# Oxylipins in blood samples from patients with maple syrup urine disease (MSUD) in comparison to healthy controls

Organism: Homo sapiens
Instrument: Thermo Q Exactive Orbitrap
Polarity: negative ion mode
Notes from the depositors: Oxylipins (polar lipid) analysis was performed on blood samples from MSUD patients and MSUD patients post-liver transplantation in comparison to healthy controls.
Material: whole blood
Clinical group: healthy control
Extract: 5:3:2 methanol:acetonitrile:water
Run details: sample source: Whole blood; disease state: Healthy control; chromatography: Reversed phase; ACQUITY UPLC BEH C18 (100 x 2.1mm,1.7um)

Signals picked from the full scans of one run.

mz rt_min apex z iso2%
353.840 0.96 1.1e5 - -
201.077 0.97 4.2e5 - -
136.963 0.97 2.2e5 - -
631.937 0.97 2.1e5 - -
247.120 0.97 1.9e5 - -
161.071 0.97 1.2e5 - -
346.126 0.97 1.2e5 - -
184.097 0.97 9.7e4 - -
158.977 0.97 4.2e5 - -
384.912 0.97 1.6e5 - -
361.104 0.99 1.0e5 - -
411.031 0.99 9.1e4 - -
412.138 0.99 5.5e5 - -
354.132 0.99 3.8e5 - -
260.096 0.99 2.8e5 - -
261.125 0.99 1.3e5 - -
126.055 1.00 7.7e5 - -
285.990 1.00 6.9e5 - -
243.171 1.00 6.6e5 - -
246.941 1.00 6.3e5 - -
351.998 1.00 5.9e5 - -
609.955 1.00 5.8e5 - -
427.026 1.00 3.6e5 - -
404.150 1.00 3.3e5 - -
173.081 1.00 3.2e5 - -
329.030 1.00 2.8e5 - -
152.082 1.00 1.8e5 - -
169.050 1.00 1.5e5 - -
122.023 1.00 1.3e5 - -
497.045 1.00 1.3e5 - -
303.066 1.00 1.3e5 - -
168.066 1.00 1.1e5 - -
416.150 1.00 1.1e5 - -
199.108 1.00 1.1e5 - -
132.065 1.00 1.0e5 - -
530.182 1.00 9.6e4 - -
424.138 1.00 8.9e4 - -
318.512 1.01 2.8e5 - -
151.039 1.01 1.6e5 - -
529.242 1.01 1.4e5 - -
